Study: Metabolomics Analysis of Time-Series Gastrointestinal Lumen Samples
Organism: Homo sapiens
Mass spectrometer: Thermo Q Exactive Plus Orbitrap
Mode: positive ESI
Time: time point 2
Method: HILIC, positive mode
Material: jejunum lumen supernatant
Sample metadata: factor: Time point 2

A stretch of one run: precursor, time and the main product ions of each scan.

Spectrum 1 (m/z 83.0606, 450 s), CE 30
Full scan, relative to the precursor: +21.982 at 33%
[[83.061, 1000]; [56.050, 27]]

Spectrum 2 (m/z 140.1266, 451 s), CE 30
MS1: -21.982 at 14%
[[140.127, 1000]; [99.100, 71]; [106.844, 47]; [59.953, 44]]

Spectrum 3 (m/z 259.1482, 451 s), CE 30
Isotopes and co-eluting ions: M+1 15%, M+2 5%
[[200.716, 1000]; [72.555, 675]; [166.223, 643]; [65.695, 643]; [225.216, 601]; [249.963, 587]; [55.475, 580]; [62.863, 561]; [54.321, 524]; [64.988, 514]; [91.654, 488]]

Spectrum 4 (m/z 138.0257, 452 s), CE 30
[[94.065, 1000]; [110.060, 770]; [92.050, 186]; [138.023, 136]; [138.030, 136]]

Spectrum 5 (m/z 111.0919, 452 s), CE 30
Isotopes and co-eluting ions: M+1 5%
[[111.092, 1000]; [70.065, 223]]

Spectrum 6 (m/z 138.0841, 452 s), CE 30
[[94.065, 1000]; [110.060, 809]; [92.050, 190]]

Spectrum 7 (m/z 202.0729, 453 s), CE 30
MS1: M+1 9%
[[202.073, 1000]; [151.417, 12]]

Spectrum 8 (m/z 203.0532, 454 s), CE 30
[[203.053, 1000]; [109.478, 17]; [57.690, 17]; [110.693, 16]; [84.912, 16]; [56.916, 16]; [137.567, 16]; [137.265, 16]; [92.337, 15]; [61.239, 15]; [53.517, 13]]

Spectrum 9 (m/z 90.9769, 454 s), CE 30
[[52.713, 1000]; [62.357, 934]; [81.387, 906]; [65.710, 846]; [88.645, 795]]

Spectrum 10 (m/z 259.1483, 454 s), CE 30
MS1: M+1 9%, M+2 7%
[[202.473, 1000]; [61.207, 971]; [52.444, 939]; [65.116, 939]; [84.179, 937]; [59.075, 932]]

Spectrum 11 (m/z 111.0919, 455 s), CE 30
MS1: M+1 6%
[[111.092, 1000]; [70.065, 224]]

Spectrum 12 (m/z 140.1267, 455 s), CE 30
[[140.127, 1000]; [74.096, 90]; [98.080, 61]; [99.100, 56]; [112.095, 48]; [70.950, 38]]

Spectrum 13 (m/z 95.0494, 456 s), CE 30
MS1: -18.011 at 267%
[[95.049, 1000]; [52.910, 74]]

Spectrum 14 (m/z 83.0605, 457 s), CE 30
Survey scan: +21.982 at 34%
[[83.061, 1000]; [56.050, 18]]

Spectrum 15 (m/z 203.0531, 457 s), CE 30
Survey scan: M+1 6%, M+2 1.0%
[[203.053, 1000]]

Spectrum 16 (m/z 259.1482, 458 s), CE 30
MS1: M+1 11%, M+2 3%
[[198.029, 1000]; [219.285, 272]; [123.657, 268]; [55.316, 264]; [142.229, 253]; [119.840, 247]; [81.513, 230]]

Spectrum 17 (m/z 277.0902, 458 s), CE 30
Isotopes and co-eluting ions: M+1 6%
[[277.090, 1000]; [247.175, 5]]

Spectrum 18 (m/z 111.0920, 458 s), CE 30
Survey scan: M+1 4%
[[111.092, 1000]; [70.065, 217]]

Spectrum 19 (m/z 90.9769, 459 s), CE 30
[[76.931, 1000]; [55.649, 892]; [64.887, 881]]

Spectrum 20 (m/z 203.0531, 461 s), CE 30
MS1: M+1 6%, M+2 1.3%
[[203.053, 1000]; [203.008, 6]; [203.111, 5]]

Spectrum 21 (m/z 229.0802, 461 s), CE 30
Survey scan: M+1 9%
[[229.080, 1000]; [128.008, 14]; [143.856, 13]; [117.857, 13]; [170.071, 12]]

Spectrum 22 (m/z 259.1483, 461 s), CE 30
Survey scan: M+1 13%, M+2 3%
[[182.830, 1000]; [72.660, 851]; [116.523, 808]; [79.291, 776]; [181.340, 773]; [55.972, 695]]

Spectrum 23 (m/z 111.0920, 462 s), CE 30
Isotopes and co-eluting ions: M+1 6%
[[111.092, 1000]; [70.065, 216]]

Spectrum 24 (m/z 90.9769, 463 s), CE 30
[[50.261, 1000]]

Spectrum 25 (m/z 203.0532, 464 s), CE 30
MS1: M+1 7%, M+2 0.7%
[[203.053, 1000]; [199.928, 8]]

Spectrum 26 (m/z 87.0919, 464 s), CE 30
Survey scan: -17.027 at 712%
[[70.065, 1000]; [87.092, 94]]

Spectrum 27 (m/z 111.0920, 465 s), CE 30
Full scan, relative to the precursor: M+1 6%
[[111.092, 1000]; [70.065, 213]]

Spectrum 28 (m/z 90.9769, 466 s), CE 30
[[91.054, 1000]; [91.159, 657]]

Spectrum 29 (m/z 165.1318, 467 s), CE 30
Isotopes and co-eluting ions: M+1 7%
[[165.132, 1000]; [103.039, 162]; [105.110, 41]; [85.029, 24]]

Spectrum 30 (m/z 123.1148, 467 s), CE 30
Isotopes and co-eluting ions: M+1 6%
[[77.109, 1000]; [123.115, 328]]
